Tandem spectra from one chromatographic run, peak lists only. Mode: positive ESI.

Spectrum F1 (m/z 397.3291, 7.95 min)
107.0828 3 | 109.0623 3 | 111.1170 5 | 127.0430 3 | 131.0718 3 | 133.1024 4 | 145.0954 3 | 153.0924 4 | 187.1474 9 | 215.0103 3 | 231.1003 3 | 234.2345 4 | 261.2560 3 | 271.2392 5 | 357.3070 3 | 360.2287 4 | 372.8122 3 | 381.3121 4 | 395.1805 3 | 395.3272 7 | 395.3659 16 | 397.3285 100

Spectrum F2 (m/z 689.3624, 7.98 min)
117.0919 20 | 151.0027 13 | 169.0136 6 | 175.1345 25 | 186.1231 21 | 197.0077 11 | 215.1416 10 | 225.0774 6 | 233.1721 7 | 244.1680 14 | 262.2475 6 | 337.1063 6 | 357.2822 11 | 378.3348 7 | 423.2113 8 | 479.2644 49 | 497.2728 19 | 632.6293 6 | 633.3018 10 | 687.3696 7 | 687.5041 20 | 689.3627 100

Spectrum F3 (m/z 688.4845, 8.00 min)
81.0283 18 | 117.0906 100 | 151.0027 12 | 169.0126 19 | 175.1333 33 | 178.9983 10 | 186.1242 38 | 198.0087 15 | 215.0210 12 | 215.1429 26 | 233.1780 12 | 244.1680 15 | 271.0830 11 | 371.2378 12 | 423.1981 20 | 479.2650 37 | 480.2579 12 | 497.2740 39 | 498.2860 13 | 563.3775 14 | 633.3011 13 | 685.4439 20

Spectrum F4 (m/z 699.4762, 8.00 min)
115.0749 3 | 117.0889 9 | 175.1327 5 | 186.1258 4 | 215.1465 7 | 231.0266 2 | 233.1729 4 | 244.1662 11 | 302.7083 3 | 373.2169 2 | 384.3788 2 | 389.2498 2 | 425.8326 2 | 447.2913 2 | 459.3197 5 | 460.3342 2 | 688.4886 2 | 696.4366 2 | 697.0029 7 | 697.5016 13 | 697.5684 5 | 699.4778 100

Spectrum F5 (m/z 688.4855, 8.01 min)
99.0769 16 | 101.0949 10 | 108.0913 13 | 117.0891 100 | 118.0945 9 | 157.1039 10 | 157.1220 10 | 169.0118 12 | 175.1317 21 | 186.1230 37 | 191.1401 10 | 215.1469 26 | 233.1749 28 | 244.1660 23 | 255.1570 10 | 273.1820 22 | 291.2192 28 | 302.2066 10 | 313.1979 12 | 447.2910 12 | 497.2719 14 | 621.4154 13

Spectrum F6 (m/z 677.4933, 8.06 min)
87.0446 15 | 99.0788 11 | 101.0939 9 | 108.0860 29 | 115.0732 31 | 117.0900 82 | 137.1047 38 | 146.1121 10 | 166.1298 28 | 175.1324 88 | 176.1424 10 | 195.1490 10 | 204.1540 64 | 233.1743 52 | 262.1943 25 | 291.2189 48 | 309.2293 16 | 337.1042 31 | 365.1360 100 | 366.1339 10 | 631.4061 10 | 675.5018 12

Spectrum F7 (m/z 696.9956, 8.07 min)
81.0286 13 | 87.0422 14 | 101.0942 20 | 115.0724 25 | 117.0881 36 | 118.0941 14 | 175.1316 20 | 186.1084 17 | 215.1422 22 | 244.1687 22 | 273.1826 23 | 273.6966 17 | 311.2782 16 | 447.2849 23 | 505.3431 20 | 563.3829 25 | 621.4269 23 | 686.5109 21 | 688.9921 15 | 689.4998 21 | 693.4488 20 | 697.0029 100

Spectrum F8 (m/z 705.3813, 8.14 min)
117.0905 6 | 175.1320 10 | 305.1020 3 | 361.1626 12 | 365.1353 7 | 384.3251 12 | 385.3255 4 | 401.3472 6 | 447.1988 5 | 476.2354 4 | 649.3214 5 | 650.3324 3 | 665.5959 8 | 666.6041 4 | 701.5170 2 | 701.6119 3 | 702.5148 3 | 702.6239 3 | 703.4451 5 | 703.4805 3 | 703.5405 4 | 705.3837 100

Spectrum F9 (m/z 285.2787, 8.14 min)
85.0985 46 | 87.0760 35 | 95.0817 63 | 101.0568 63 | 103.0746 81 | 113.0576 41 | 117.0887 96 | 121.1031 100 | 128.0520 48 | 153.1294 57 | 163.1437 44 | 166.1639 41 | 188.1760 48 | 203.1905 98 | 215.1962 78 | 241.1217 61 | 242.2829 44 | 247.2247 80 | 251.9051 43 | 261.0779 35 | 266.2580 80 | 283.1993 37

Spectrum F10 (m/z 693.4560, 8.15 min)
83.0867 5 | 117.0859 5 | 118.0754 7 | 139.0775 5 | 186.0997 6 | 205.1292 5 | 211.0900 6 | 227.1267 9 | 275.0543 5 | 357.2706 6 | 447.2883 5 | 505.3274 10 | 509.3885 8 | 646.4725 5 | 679.4686 7 | 689.5016 5 | 690.4701 15 | 690.5243 4 | 691.3669 6 | 691.4566 24 | 691.5162 13 | 693.4580 100

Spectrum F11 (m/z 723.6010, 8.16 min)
117.0900 38 | 164.1120 8 | 175.1310 26 | 177.1303 9 | 225.1092 9 | 279.2360 7 | 298.3130 11 | 337.1032 16 | 467.8192 7 | 537.2039 8 | 593.3329 14 | 621.3231 13 | 667.3230 8 | 717.5119 8 | 718.0108 8 | 718.4986 9 | 719.5018 7 | 720.4677 29 | 721.3865 22 | 721.4817 25 | 721.9885 12 | 723.6026 100

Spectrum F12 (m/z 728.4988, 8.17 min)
117.0903 12 | 175.1337 5 | 186.1234 3 | 195.1511 4 | 227.1473 3 | 233.1741 4 | 244.1695 5 | 282.1923 3 | 331.2320 6 | 365.1431 4 | 447.3029 3 | 456.3035 3 | 595.2631 3 | 724.5797 3 | 725.4036 12 | 725.5088 7 | 725.6161 3 | 725.8781 3 | 725.9749 3 | 726.0143 12 | 726.5214 12 | 728.4995 100

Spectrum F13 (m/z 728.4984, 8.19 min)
108.0858 4 | 117.0902 7 | 175.1296 5 | 186.1250 4 | 215.1493 6 | 233.1724 4 | 244.1720 3 | 291.2167 3 | 302.2083 3 | 365.1294 4 | 412.2885 4 | 414.3096 3 | 447.2972 4 | 563.3812 3 | 679.4538 4 | 717.5041 3 | 718.0050 3 | 725.4361 4 | 725.4946 5 | 726.0216 19 | 726.5254 14 | 728.4988 100

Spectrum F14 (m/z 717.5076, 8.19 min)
81.0296 16 | 101.0932 15 | 115.0561 18 | 115.0748 18 | 117.0891 92 | 157.1033 25 | 175.1311 85 | 186.1221 100 | 206.1380 21 | 215.1411 30 | 233.1712 49 | 235.1616 25 | 244.1641 32 | 273.1861 46 | 283.0070 19 | 299.7250 21 | 302.2039 25 | 349.2540 19 | 389.2470 34 | 447.2919 36 | 563.3776 19 | 679.4646 32

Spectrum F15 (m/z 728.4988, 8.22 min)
117.0895 3 | 175.1316 3 | 186.1246 5 | 215.1447 4 | 233.1784 2 | 244.1668 6 | 262.2503 2 | 273.1810 2 | 280.2640 3 | 298.2777 3 | 389.2556 4 | 447.2867 2 | 505.3327 2 | 552.4923 6 | 570.5079 10 | 679.4535 2 | 718.0074 3 | 725.4079 2 | 725.4965 2 | 726.0264 13 | 726.5239 10 | 728.4982 100

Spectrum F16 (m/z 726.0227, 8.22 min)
81.0287 12 | 115.0715 19 | 117.0898 56 | 175.1298 24 | 186.1255 22 | 215.1444 20 | 233.1726 20 | 273.1919 17 | 331.2278 15 | 349.2589 15 | 389.2528 19 | 505.3451 12 | 593.3266 19 | 621.3342 12 | 621.4232 19 | 717.5060 23 | 722.5917 24 | 723.3931 100 | 723.5976 22 | 724.3978 40 | 724.4703 31 | 726.0193 66

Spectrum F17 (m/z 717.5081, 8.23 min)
81.0290 19 | 99.0776 20 | 101.0917 14 | 117.0899 100 | 175.1320 43 | 176.1336 23 | 186.1231 35 | 215.1431 55 | 233.1763 19 | 244.1663 46 | 273.1876 31 | 302.1896 13 | 302.2018 13 | 331.2109 19 | 389.2494 19 | 447.2877 18 | 505.3341 25 | 563.3764 14 | 619.4052 16 | 679.4559 16 | 680.4675 13 | 715.5330 13

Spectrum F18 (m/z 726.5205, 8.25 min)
99.0788 8 | 117.0900 38 | 157.1246 7 | 175.1300 20 | 215.1443 6 | 233.1760 9 | 244.1649 9 | 273.1834 9 | 291.2126 9 | 389.2525 9 | 447.2924 9 | 499.1444 6 | 505.3408 9 | 563.3724 14 | 667.3254 15 | 679.4567 8 | 717.5138 7 | 723.3970 100 | 723.5963 9 | 724.3931 47 | 724.9592 9 | 726.5250 39

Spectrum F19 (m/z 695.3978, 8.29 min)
193.1181 5 | 221.1154 3 | 251.1138 3 | 251.1649 5 | 295.1585 4 | 312.3856 3 | 439.2245 3 | 505.3258 3 | 509.4084 4 | 565.2378 4 | 566.3564 3 | 593.3204 8 | 622.3290 3 | 661.5009 3 | 681.5875 4 | 691.4608 4 | 692.4700 10 | 693.3812 11 | 693.4426 6 | 693.5872 4 | 693.6656 3 | 695.3962 100

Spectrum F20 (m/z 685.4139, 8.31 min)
177.0190 44 | 179.0322 39 | 207.0262 29 | 221.0082 48 | 223.0266 36 | 224.0233 16 | 225.0405 36 | 251.0191 28 | 267.0149 27 | 295.0061 42 | 297.0210 100 | 313.0180 23 | 315.0355 46 | 371.0968 31 | 427.1552 32 | 481.2079 34 | 483.2253 36 | 484.2266 16 | 557.2919 19 | 613.3552 37 | 614.3665 16 | 683.4553 17

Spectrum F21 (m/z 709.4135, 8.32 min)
175.1326 2 | 337.1027 9 | 338.1027 2 | 365.1312 3 | 577.2690 2 | 579.2759 2 | 595.2733 2 | 651.3324 5 | 652.3463 2 | 653.3542 6 | 654.3556 3 | 706.4795 3 | 707.3353 5 | 707.3966 55 | 709.4131 100

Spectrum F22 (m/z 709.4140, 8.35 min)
117.0877 2 | 337.1045 4 | 365.1371 10 | 366.1380 4 | 505.2750 2 | 577.2651 2 | 579.2731 3 | 607.3611 2 | 608.3487 2 | 651.3279 7 | 653.3495 7 | 706.4868 3 | 707.3989 57 | 709.4134 100

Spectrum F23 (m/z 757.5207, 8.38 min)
101.0938 3 | 117.0894 6 | 175.1320 2 | 186.1241 2 | 215.1422 3 | 233.1760 2 | 244.1654 7 | 273.1858 2 | 365.1333 4 | 418.2930 1 | 447.2944 3 | 505.3338 2 | 563.3785 2 | 621.4139 3 | 679.4666 2 | 737.5039 2 | 746.5272 2 | 747.5209 2 | 754.5488 2 | 755.0433 16 | 755.5453 15 | 757.5193 100

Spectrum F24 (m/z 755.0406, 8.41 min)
99.0776 12 | 117.0908 29 | 175.1318 22 | 176.1349 10 | 215.1451 18 | 234.1764 15 | 244.1664 10 | 302.2051 23 | 302.7075 16 | 389.2574 17 | 447.2885 23 | 505.3370 26 | 563.3773 15 | 621.4124 18 | 622.4164 17 | 679.4548 24 | 737.5056 16 | 747.0297 15 | 751.5304 10 | 752.5641 10 | 753.0640 12 | 755.0426 100

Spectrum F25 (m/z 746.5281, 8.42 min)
81.0312 27 | 99.0797 53 | 101.0947 30 | 117.0894 100 | 118.0942 21 | 157.1198 34 | 175.1318 96 | 186.1230 90 | 215.1443 56 | 233.1746 49 | 244.1661 47 | 273.1850 75 | 302.2087 61 | 331.2234 23 | 389.2511 41 | 447.2925 54 | 505.3310 54 | 563.3763 53 | 621.4224 37 | 679.4554 18 | 737.5085 29 | 744.8497 24

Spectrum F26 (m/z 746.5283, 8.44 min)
81.0302 29 | 87.0436 27 | 99.0780 35 | 101.0947 36 | 115.0735 34 | 117.0893 97 | 175.1315 86 | 186.1241 100 | 215.1449 60 | 233.1714 43 | 244.1655 72 | 273.1884 61 | 302.2070 29 | 389.2526 42 | 447.2933 56 | 505.3361 28 | 563.3770 34 | 621.4214 42 | 679.4617 52 | 737.4972 42 | 743.5195 27 | 744.8403 52

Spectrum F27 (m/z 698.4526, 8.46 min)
87.0417 23 | 101.0573 3 | 145.0841 4 | 200.1222 5 | 203.1269 7 | 228.7637 3 | 229.1400 4 | 258.1627 7 | 311.2910 3 | 313.0119 4 | 384.3226 3 | 473.2845 4 | 533.3284 3 | 675.4452 4 | 694.5262 4 | 695.4651 4 | 695.5372 5 | 695.9774 25 | 696.4108 3 | 696.4778 22 | 696.5937 3 | 698.4510 100

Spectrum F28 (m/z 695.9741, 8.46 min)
87.0430 99 | 115.0763 15 | 117.0917 16 | 133.0884 14 | 145.0801 24 | 175.1311 21 | 200.0949 11 | 200.1196 14 | 203.1241 17 | 229.1421 20 | 233.1738 10 | 258.1681 23 | 261.1646 15 | 311.2934 11 | 336.9691 10 | 337.1083 14 | 646.9270 15 | 675.9577 13 | 693.4996 78 | 693.9813 15 | 694.4346 19 | 695.9726 100

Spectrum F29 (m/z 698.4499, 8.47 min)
81.0278 4 | 87.0429 18 | 89.0581 3 | 117.0871 3 | 200.1231 6 | 203.1177 3 | 230.1444 2 | 258.1644 5 | 359.1971 2 | 374.2658 2 | 399.2309 3 | 431.3669 3 | 490.3328 2 | 522.4428 2 | 540.4607 11 | 653.1418 2 | 675.4467 3 | 676.4555 3 | 695.5274 8 | 695.9676 24 | 696.4733 21 | 698.4539 100

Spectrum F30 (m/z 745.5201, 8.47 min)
81.0299 67 | 99.0784 50 | 101.0953 51 | 115.0732 57 | 117.0897 82 | 175.1331 62 | 186.1274 34 | 215.1451 75 | 233.1777 56 | 244.1633 34 | 273.1848 42 | 331.2197 38 | 360.2543 33 | 389.2498 32 | 445.2805 35 | 447.2921 54 | 563.3716 49 | 584.4849 72 | 621.4194 34 | 742.5029 33 | 743.5160 44 | 745.5124 100

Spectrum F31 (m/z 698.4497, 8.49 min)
81.0304 5 | 87.0442 12 | 175.1301 3 | 184.0699 4 | 190.1879 3 | 233.1680 4 | 258.1675 7 | 287.1899 4 | 311.2892 4 | 321.2346 3 | 341.1938 3 | 491.3791 3 | 515.3350 4 | 533.3765 3 | 675.4472 10 | 695.4020 6 | 695.5120 7 | 695.9113 5 | 695.9766 32 | 696.4703 13 | 696.7059 3 | 698.4514 100

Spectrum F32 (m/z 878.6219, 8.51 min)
252.2665 17 | 264.2693 100 | 265.2719 12 | 272.2617 4 | 282.2760 14 | 451.3539 50 | 452.3611 13 | 469.3629 14 | 506.4916 9 | 507.4927 6 | 518.4940 25 | 519.5016 9 | 520.5008 5 | 533.3821 8 | 536.5018 56 | 537.5050 22 | 538.5107 5 | 554.5134 11 | 860.6149 22 | 861.6177 15 | 862.6215 7 | 875.5800 6

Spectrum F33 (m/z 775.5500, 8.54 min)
81.0295 12 | 117.0892 100 | 157.1219 11 | 175.1328 65 | 186.1217 37 | 215.1454 51 | 233.1763 42 | 244.1682 23 | 273.1850 40 | 313.1974 12 | 331.2184 15 | 337.1067 22 | 365.1331 11 | 389.2471 15 | 447.2943 17 | 503.3174 11 | 505.3296 20 | 679.4594 20 | 680.4676 11 | 772.5001 12 | 773.5436 27 | 775.5503 18

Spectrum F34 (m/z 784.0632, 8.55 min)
117.0885 68 | 165.1624 16 | 175.1319 37 | 233.1774 22 | 243.2054 20 | 260.2393 48 | 261.2344 18 | 302.2047 30 | 505.3353 20 | 563.3810 26 | 570.5262 23 | 588.5375 71 | 589.5405 34 | 621.4119 16 | 679.4590 23 | 750.5947 87 | 751.5800 30 | 775.5640 24 | 780.4626 36 | 781.5670 41 | 782.0917 20 | 784.0657 100

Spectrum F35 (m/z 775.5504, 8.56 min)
81.0299 33 | 99.0779 41 | 115.0733 22 | 117.0905 100 | 157.1039 20 | 175.1312 47 | 186.1215 34 | 215.1442 41 | 233.1724 25 | 244.1637 43 | 273.1866 27 | 291.2148 30 | 302.2077 27 | 302.7098 18 | 331.2258 20 | 389.2520 30 | 447.2912 21 | 505.3356 25 | 563.3692 28 | 621.4207 15 | 622.4225 20 | 773.5275 19

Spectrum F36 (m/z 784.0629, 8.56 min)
99.0795 16 | 117.0884 28 | 175.1328 31 | 186.1244 13 | 215.1428 11 | 233.1688 13 | 243.2091 16 | 244.1644 11 | 260.2358 34 | 302.2079 13 | 447.2999 13 | 505.3330 24 | 563.3810 16 | 588.5341 46 | 589.5457 26 | 606.5426 13 | 621.4202 17 | 750.5914 29 | 751.5908 17 | 780.4596 22 | 781.5880 12 | 784.0641 100

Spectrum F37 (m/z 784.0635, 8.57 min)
117.0892 33 | 175.1310 17 | 233.1759 14 | 244.1686 15 | 260.2373 11 | 273.1891 14 | 302.2084 14 | 365.1356 13 | 389.2513 12 | 447.2947 16 | 505.3340 12 | 563.3787 24 | 588.5311 17 | 621.4100 26 | 737.5046 15 | 750.5933 12 | 775.5486 10 | 780.4576 18 | 781.4540 8 | 781.5895 11 | 782.0906 13 | 784.0623 100

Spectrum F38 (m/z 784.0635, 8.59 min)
99.0773 16 | 117.0895 31 | 175.1323 19 | 186.1231 19 | 244.1674 16 | 273.1861 21 | 302.2077 11 | 313.1974 17 | 331.2264 14 | 365.1370 13 | 389.2558 16 | 447.2934 23 | 505.3341 24 | 563.3799 29 | 621.4189 17 | 679.4686 22 | 737.4974 22 | 776.0588 12 | 780.4614 34 | 781.4686 19 | 781.5701 17 | 784.0643 100

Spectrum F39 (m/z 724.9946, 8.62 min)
81.0308 8 | 87.0418 66 | 99.0788 14 | 108.0851 15 | 115.0727 15 | 117.0891 87 | 118.0971 9 | 137.1075 8 | 157.1222 13 | 166.1273 14 | 175.1339 45 | 229.1415 14 | 233.1740 34 | 258.1656 10 | 291.2123 11 | 341.1971 12 | 704.9630 9 | 721.5041 12 | 721.5858 11 | 722.5159 37 | 723.0184 16 | 724.9970 100

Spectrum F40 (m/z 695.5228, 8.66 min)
87.0405 4 | 117.0888 3 | 139.0381 2 | 157.1266 2 | 165.0747 2 | 191.0665 2 | 195.0936 2 | 203.1234 3 | 262.1762 3 | 270.7065 2 | 321.2381 2 | 337.0964 3 | 348.0522 2 | 350.2719 2 | 395.2584 2 | 407.2179 2 | 469.3697 2 | 623.3525 2 | 691.4780 2 | 692.4221 4 | 693.5110 14 | 695.5242 100

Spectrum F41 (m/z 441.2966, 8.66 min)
87.0414 4 | 135.1194 5 | 137.0976 6 | 137.1324 5 | 159.1176 5 | 165.1307 4 | 167.1109 5 | 172.0927 4 | 175.1126 4 | 183.0731 6 | 183.1172 5 | 193.1605 5 | 201.1636 5 | 233.2355 7 | 278.1381 5 | 351.2694 5 | 422.4195 4 | 424.3699 6 | 438.5109 7 | 439.3508 9 | 439.5106 12 | 441.2983 100

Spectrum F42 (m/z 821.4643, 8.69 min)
242.2856 3 | 277.1396 3 | 307.2607 3 | 337.1082 3 | 505.3813 3 | 533.1946 3 | 589.2405 3 | 589.2776 4 | 635.2675 3 | 691.3330 5 | 692.3417 3 | 721.4006 3 | 747.3917 4 | 765.3817 4 | 766.4163 5 | 817.0613 5 | 817.5843 7 | 818.5264 2 | 819.5081 3 | 819.5593 5 | 819.6295 5 | 821.4673 100

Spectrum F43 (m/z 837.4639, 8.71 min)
87.0405 3 | 302.2122 3 | 365.1319 3 | 365.1906 3 | 441.2998 3 | 497.3259 3 | 579.2722 3 | 651.2565 3 | 669.2872 3 | 707.3267 3 | 725.3407 6 | 726.3516 3 | 781.3873 15 | 781.4407 5 | 782.3935 4 | 833.4703 5 | 833.5609 4 | 834.4774 3 | 834.5339 3 | 835.4816 32 | 835.5587 6 | 837.4590 100

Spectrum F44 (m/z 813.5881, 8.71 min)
99.0778 14 | 117.0894 60 | 175.1300 21 | 233.1746 27 | 273.1883 14 | 337.1007 30 | 353.0120 12 | 355.0282 23 | 389.2476 15 | 471.3408 12 | 497.3349 24 | 505.3346 13 | 563.3718 13 | 725.4210 12 | 804.5754 19 | 809.4714 29 | 809.5668 13 | 810.4636 37 | 810.5261 15 | 811.1074 16 | 811.4771 12 | 813.5845 100

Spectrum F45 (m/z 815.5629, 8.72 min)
117.0896 4 | 157.1216 2 | 175.1302 4 | 217.0119 2 | 233.1712 2 | 244.1624 2 | 273.1929 3 | 309.0237 3 | 337.1035 2 | 355.0289 10 | 365.1353 2 | 621.4204 2 | 639.3361 2 | 679.4556 3 | 727.4344 4 | 737.4981 3 | 804.5706 3 | 805.0701 2 | 812.5916 2 | 813.0854 13 | 813.5898 18 | 815.5611 100

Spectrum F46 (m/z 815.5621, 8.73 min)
81.0296 2 | 117.0895 4 | 175.1320 4 | 186.1223 2 | 215.1470 2 | 244.1630 3 | 331.2110 1 | 355.0287 8 | 365.1370 1 | 447.3000 2 | 505.3333 3 | 564.3798 2 | 621.4257 2 | 639.3317 2 | 679.4622 3 | 680.4634 2 | 727.4255 2 | 795.5408 2 | 812.5563 2 | 813.0834 15 | 813.5865 14 | 815.5621 100

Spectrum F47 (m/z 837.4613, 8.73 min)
117.0898 2 | 127.0746 2 | 249.0041 2 | 535.2900 2 | 579.2803 3 | 595.1976 4 | 613.2096 2 | 635.3402 9 | 651.2557 3 | 669.2714 3 | 707.3144 3 | 725.3286 4 | 781.3989 8 | 782.4003 3 | 834.0358 2 | 834.4685 3 | 834.5468 2 | 835.3917 3 | 835.4781 23 | 835.5876 3 | 835.6429 3 | 837.4605 100

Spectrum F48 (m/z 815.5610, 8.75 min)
99.0805 1 | 117.0897 4 | 175.1316 2 | 215.1425 2 | 233.1724 1 | 244.1661 3 | 273.1870 1 | 302.2108 1 | 331.2285 1 | 355.0287 2 | 389.2486 2 | 447.2947 1 | 505.3365 2 | 563.3729 1 | 621.4159 2 | 679.4584 2 | 727.4293 2 | 804.5775 2 | 812.5842 1 | 813.0871 20 | 813.5892 16 | 815.5623 100

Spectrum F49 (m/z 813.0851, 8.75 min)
87.0422 11 | 117.0905 32 | 175.1312 13 | 215.1458 13 | 233.1753 13 | 244.1640 11 | 291.2164 12 | 331.2209 9 | 389.2498 20 | 447.2923 19 | 505.3328 16 | 561.3580 13 | 563.3749 23 | 621.4249 9 | 679.4589 17 | 737.4995 22 | 795.5381 12 | 809.5583 8 | 810.6094 12 | 811.1070 18 | 811.5551 12 | 813.0871 100

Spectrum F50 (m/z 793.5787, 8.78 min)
79.0636 8 | 87.0429 12 | 99.0786 21 | 101.0711 10 | 101.0961 27 | 115.0760 17 | 117.0895 100 | 137.1080 13 | 157.1197 15 | 166.1242 13 | 175.1335 75 | 204.1528 29 | 233.1763 59 | 262.1960 19 | 291.2169 37 | 291.7195 11 | 320.2394 11 | 337.1081 10 | 349.2638 10 | 407.3062 14 | 790.5762 11 | 791.5366 18

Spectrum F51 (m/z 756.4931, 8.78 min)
87.0423 16 | 101.0947 2 | 159.1362 2 | 203.1257 3 | 229.1426 4 | 233.1749 3 | 244.1705 2 | 287.1750 3 | 337.1032 42 | 338.1052 9 | 417.2504 2 | 445.2301 2 | 476.2850 4 | 515.3349 2 | 733.4941 7 | 733.9973 4 | 734.5002 4 | 738.5079 2 | 753.5599 4 | 754.0161 34 | 754.5196 22 | 756.4944 100

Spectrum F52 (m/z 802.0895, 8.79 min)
99.0791 38 | 101.0943 37 | 115.0749 31 | 117.0900 91 | 157.1203 20 | 175.1319 100 | 186.1236 51 | 215.1448 64 | 233.1734 57 | 244.1666 61 | 273.1862 57 | 302.2072 51 | 302.7083 22 | 331.2207 27 | 389.2516 27 | 447.2947 48 | 505.3326 41 | 563.3799 44 | 621.4181 32 | 679.4610 38 | 737.4968 30 | 795.5436 28

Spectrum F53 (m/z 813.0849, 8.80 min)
117.0887 21 | 175.1313 15 | 215.1444 11 | 233.1758 9 | 244.1630 15 | 273.1881 16 | 302.2075 9 | 331.2211 8 | 389.2498 17 | 447.2919 18 | 505.3348 20 | 563.3735 25 | 621.4189 15 | 679.4628 13 | 680.4598 8 | 737.4999 8 | 738.5041 9 | 795.5483 10 | 804.5664 7 | 810.6107 17 | 811.1103 11 | 813.0835 100

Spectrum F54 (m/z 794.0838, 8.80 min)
87.0425 16 | 99.0785 45 | 101.0936 11 | 108.0838 30 | 115.0751 37 | 117.0895 92 | 137.1052 30 | 157.1246 28 | 166.1286 23 | 175.1328 100 | 195.1492 21 | 204.1534 43 | 233.1736 74 | 262.1954 48 | 291.2159 29 | 320.2379 14 | 349.2553 22 | 407.3124 10 | 425.3101 12 | 483.3459 13 | 790.5226 11 | 791.5460 20

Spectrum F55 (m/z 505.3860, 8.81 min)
117.0686 3 | 129.1147 2 | 135.1145 2 | 147.0037 2 | 156.0960 3 | 185.0800 2 | 264.1342 2 | 275.2721 3 | 277.1811 2 | 284.3376 3 | 297.2466 3 | 299.1389 2 | 337.1072 2 | 410.1136 2 | 489.2169 3 | 489.4275 2 | 495.8381 2 | 502.3206 3 | 502.7649 2 | 503.2919 16 | 503.4085 4 | 505.3866 100

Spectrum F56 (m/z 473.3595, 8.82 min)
123.1133 1 | 149.0923 2 | 160.1207 1 | 161.0905 2 | 161.1272 1 | 163.1538 1 | 189.1597 1 | 191.1008 1 | 221.2320 1 | 300.2410 1 | 313.2501 1 | 365.1855 1 | 373.2130 1 | 412.3564 3 | 429.0462 1 | 429.3705 22 | 430.3797 15 | 431.3855 2 | 447.3636 1 | 471.3301 13 | 471.4852 1 | 473.3600 100

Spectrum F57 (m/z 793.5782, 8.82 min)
87.0425 20 | 99.0789 31 | 101.0946 14 | 108.0860 41 | 115.0740 62 | 117.0894 75 | 137.1073 20 | 157.1220 33 | 166.1256 20 | 175.1322 100 | 176.1370 14 | 195.1470 28 | 204.1550 36 | 233.1730 73 | 262.1942 62 | 291.2173 36 | 320.2379 20 | 365.1346 16 | 407.3018 14 | 747.4841 14 | 790.5530 13 | 791.5552 33

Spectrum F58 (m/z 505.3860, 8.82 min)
97.1016 3 | 101.0697 3 | 124.0833 2 | 133.1016 2 | 177.1255 3 | 189.1275 2 | 232.9960 2 | 263.8587 4 | 271.2718 3 | 295.1881 3 | 321.3200 2 | 351.6870 3 | 365.1253 4 | 368.9854 2 | 457.2776 5 | 463.3603 3 | 502.3373 4 | 503.2831 20 | 503.3668 7 | 503.4165 4 | 503.4543 3 | 505.3877 100

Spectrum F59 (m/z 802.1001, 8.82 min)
99.0786 55 | 101.0939 40 | 115.0738 43 | 117.0893 100 | 157.1230 26 | 175.1313 88 | 186.1241 65 | 215.1439 41 | 233.1743 57 | 244.1642 95 | 273.1891 81 | 302.2058 48 | 331.2289 29 | 389.2541 42 | 447.2958 46 | 505.3365 41 | 563.3749 51 | 621.4167 48 | 679.4556 45 | 737.5036 38 | 795.5453 49 | 800.5380 93

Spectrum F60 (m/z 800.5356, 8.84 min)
99.0781 15 | 115.0731 32 | 117.0898 39 | 157.1190 19 | 175.1335 24 | 186.1205 12 | 215.1446 21 | 233.1749 25 | 244.1636 28 | 273.1872 27 | 302.2065 15 | 389.2560 15 | 447.2916 15 | 505.3322 15 | 563.3657 12 | 621.4282 13 | 679.4606 15 | 737.5090 13 | 778.0262 13 | 798.0551 16 | 798.5583 21 | 800.5375 100

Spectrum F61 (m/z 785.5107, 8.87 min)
81.0278 3 | 87.0428 29 | 118.0990 3 | 175.1302 3 | 186.1211 5 | 189.1249 4 | 200.1192 6 | 203.1249 4 | 258.1692 3 | 261.1699 4 | 365.1379 6 | 445.2268 3 | 740.0179 3 | 762.5090 3 | 763.0096 4 | 763.5223 4 | 781.5833 4 | 782.5529 3 | 783.0392 31 | 783.5390 29 | 783.5919 15 | 785.5145 100

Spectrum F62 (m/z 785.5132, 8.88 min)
81.0302 3 | 87.0427 27 | 175.1312 5 | 186.1300 3 | 200.1241 4 | 229.1421 4 | 233.1724 4 | 258.1649 4 | 287.1862 4 | 337.1005 2 | 365.1388 5 | 387.2343 2 | 417.2358 3 | 427.2603 2 | 762.5092 5 | 763.0013 8 | 765.5100 2 | 781.5771 3 | 782.0754 3 | 783.0380 23 | 783.5389 38 | 785.5157 100

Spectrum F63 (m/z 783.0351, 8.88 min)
87.0422 58 | 99.0802 8 | 101.0725 9 | 117.0894 8 | 175.1310 14 | 183.1264 10 | 203.1275 18 | 227.1293 9 | 258.1686 11 | 261.1773 8 | 337.0969 9 | 365.1384 22 | 733.9945 8 | 762.5192 16 | 763.0118 15 | 779.4633 13 | 779.5248 13 | 779.5848 13 | 780.4470 15 | 780.5462 19 | 781.0644 24 | 783.0383 100

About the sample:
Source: Homo sapiens
Instrument: maXis
Material: feces
Data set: Danone fermentation study
MassIVE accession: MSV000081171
